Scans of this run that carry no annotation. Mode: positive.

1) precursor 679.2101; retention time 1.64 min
#Ion m/z|Abund
337.1019|0.63
338.1022|0.12
365.1336|1.00
366.1360|0.24
367.1282|0.04
383.1047|0.04

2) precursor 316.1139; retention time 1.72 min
#Ion m/z|Abund
91.0531|0.04
105.0316|0.37
123.0378|0.05
148.9937|0.04
149.0578|1.00
150.0600|0.16
177.0864|0.14
178.0912|0.05
204.0531|0.05
212.9550|0.04

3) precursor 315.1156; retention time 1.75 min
#Ion m/z|Abund
105.0318|0.29
106.0328|0.08
117.0028|0.04
125.0950|0.05
140.9985|0.04
149.0579|1.00
150.0607|0.12
151.0661|0.05
177.0890|0.19
313.1568|0.05

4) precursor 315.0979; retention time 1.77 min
#Ion m/z|Abund
105.0322|0.31
149.0573|1.00
150.0616|0.21
151.0672|0.05
177.0886|0.30
313.1631|0.15

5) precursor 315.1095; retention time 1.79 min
#Ion m/z|Abund
105.0316|0.28
106.0331|0.05
114.1324|0.05
149.0578|1.00
150.0594|0.28
177.0894|0.26
272.0571|0.04
313.1552|0.06

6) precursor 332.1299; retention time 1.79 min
#Ion m/z|Abund
91.0550|0.05
105.0333|0.26
135.1144|0.04
149.0576|1.00
150.0608|0.22
151.0612|0.04
151.0954|0.04
200.0571|0.05
203.0886|0.05
286.0986|0.05

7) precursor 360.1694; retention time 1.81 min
#Ion m/z|Abund
105.0322|0.35
106.0380|0.10
127.0371|0.06
163.0733|1.00
164.0747|0.18
165.0797|0.08
169.0613|0.05
225.1507|0.06
287.0510|0.07
342.1618|0.06

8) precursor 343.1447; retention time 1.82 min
#Ion m/z|Abund
105.0321|0.39
106.0368|0.04
163.0733|1.00
164.0751|0.14
165.0818|0.04

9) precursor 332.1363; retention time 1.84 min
#Ion m/z|Abund
105.0316|0.39
116.0284|0.06
139.8159|0.08
145.0476|0.06
149.0582|1.00
150.0609|0.18
167.0612|0.05
199.0741|0.06
205.0825|0.06
209.0275|0.06

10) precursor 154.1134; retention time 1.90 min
#Ion m/z|Abund
95.0458|0.42
95.0826|0.53
98.0587|0.71
110.0699|0.44
119.0330|0.44
123.0775|1.00
137.0952|0.40
139.0711|0.78
147.0273|0.47
152.0329|0.49

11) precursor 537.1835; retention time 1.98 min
#Ion m/z|Abund
215.0607|0.05
223.1000|0.09
225.1101|0.14
287.1251|0.06
291.0797|0.06
337.1028|1.00
338.1061|0.17
365.1307|0.19
366.1324|0.08
457.5316|0.06

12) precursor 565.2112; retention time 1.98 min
#Ion m/z|Abund
137.0579|0.07
192.0733|0.07
223.0876|0.07
225.1072|0.12
275.0329|0.07
337.0955|0.12
345.1989|0.08
365.1312|1.00
366.1376|0.36
464.1170|0.07

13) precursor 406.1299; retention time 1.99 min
#Ion m/z|Abund
104.0696|0.14
119.0474|0.09
123.0431|0.25
139.0350|0.14
149.0617|0.07
151.0380|0.19
303.0855|1.00
304.0875|0.28
370.8701|0.08
389.1425|0.07

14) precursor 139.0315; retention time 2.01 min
#Ion m/z|Abund
94.0367|0.32
97.9670|1.00
112.0414|0.33
118.0459|0.36
121.0381|0.36
121.0585|0.36
121.9705|0.57
123.0775|0.52
134.9711|0.33
137.0905|0.39

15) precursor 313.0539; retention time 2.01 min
#Ion m/z|Abund
105.0319|0.68
144.9973|0.08
149.0577|1.00
150.0629|0.16
177.0898|0.07
239.0919|0.07
241.1067|0.06
271.0152|0.08
284.0978|0.09
300.0145|0.07

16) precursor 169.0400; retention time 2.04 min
#Ion m/z|Abund
109.0266|0.19
111.0079|0.09
125.0573|0.10
126.0303|0.09
141.0526|1.00
142.0547|0.08
143.0583|0.05
151.0389|0.08

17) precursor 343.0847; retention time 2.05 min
#Ion m/z|Abund
105.0317|0.52
133.0218|0.04
140.0431|0.06
157.1098|0.04
163.0734|1.00
164.0762|0.12
181.0453|0.11
325.0888|0.04

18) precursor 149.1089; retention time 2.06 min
#Ion m/z|Abund
82.9912|0.19
101.0055|0.20
105.0318|1.00
107.0415|0.19
113.9624|0.20
117.0866|0.17
124.0122|0.20
134.0534|0.20
135.0081|0.22
136.0497|0.21

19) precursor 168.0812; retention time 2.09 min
#Ion m/z|Abund
96.9920|0.06
111.0054|0.15
112.0486|0.07
117.0905|0.27
131.1045|0.27
132.0613|0.07
139.0733|0.09
141.0546|0.09
149.1155|1.00
150.1194|0.17

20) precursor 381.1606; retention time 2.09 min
#Ion m/z|Abund
96.9926|0.07
187.0624|0.09
202.0700|0.10
205.0703|0.10
225.0603|0.08
233.0678|1.00
234.0726|0.09
251.0779|0.46
335.1719|0.12
343.1114|0.13

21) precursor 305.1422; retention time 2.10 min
#Ion m/z|Abund
94.0401|0.14
122.0351|0.16
137.0575|1.00
138.0599|0.16
155.1250|0.06
168.0890|0.05
214.0889|0.05
241.0848|0.06
273.1100|0.06
285.2734|0.05

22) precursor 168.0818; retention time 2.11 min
#Ion m/z|Abund
115.0062|0.06
117.0908|0.13
121.0494|0.10
131.1029|0.08
132.1131|0.05
139.0705|0.06
147.0273|0.06
148.0706|0.05
149.1159|1.00
150.1198|0.16

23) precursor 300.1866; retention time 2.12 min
#Ion m/z|Abund
94.0386|0.12
122.0345|0.17
133.0829|0.35
137.0576|1.00
169.0607|0.14
177.0926|0.39
178.0871|0.14
257.2451|0.14
283.1732|0.87
284.1721|0.20

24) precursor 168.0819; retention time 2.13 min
#Ion m/z|Abund
103.0397|0.05
109.0626|0.08
117.0891|0.07
123.0797|0.05
131.1034|0.14
141.0623|0.05
149.0739|0.05
149.1152|1.00
150.1175|0.13
159.0621|0.05

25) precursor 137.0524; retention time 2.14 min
#Ion m/z|Abund
112.0439|0.44
121.0588|0.20
121.9727|0.15
122.0360|1.00
123.0426|0.19
128.0565|0.20

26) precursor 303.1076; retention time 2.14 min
#Ion m/z|Abund
94.0402|0.13
122.0330|0.14
137.0574|1.00
138.0620|0.11
152.0601|0.10
241.0837|0.06
273.1094|0.10

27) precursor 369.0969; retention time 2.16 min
#Ion m/z|Abund
171.0979|1.00
185.0708|0.64
206.0774|0.45
221.0557|0.66
223.0893|0.48
249.0746|0.52
299.1027|0.50
366.1374|0.89
367.1329|0.80
367.2140|0.61

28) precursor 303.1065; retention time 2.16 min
#Ion m/z|Abund
105.0291|0.05
113.0560|0.05
117.0350|0.05
122.0341|0.42
137.0579|1.00
138.0620|0.11
149.0575|0.07
153.0640|0.10
158.9944|0.05
273.1113|0.10

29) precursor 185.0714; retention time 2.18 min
#Ion m/z|Abund
95.0108|0.05
97.9669|0.05
110.0359|0.07
111.0412|0.07
125.0583|0.19
153.0531|1.00
154.0599|0.33
155.0682|0.05
170.0557|0.07

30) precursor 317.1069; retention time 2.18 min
#Ion m/z|Abund
105.0315|0.31
149.0578|1.00
171.0973|0.59
177.0884|0.17
197.0756|0.14
221.0828|0.10
263.0876|0.42
264.0929|0.13
268.0625|0.11
281.0961|0.15

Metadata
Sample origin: Homo sapiens
Instrument: maXis
Material: skin swab
Project: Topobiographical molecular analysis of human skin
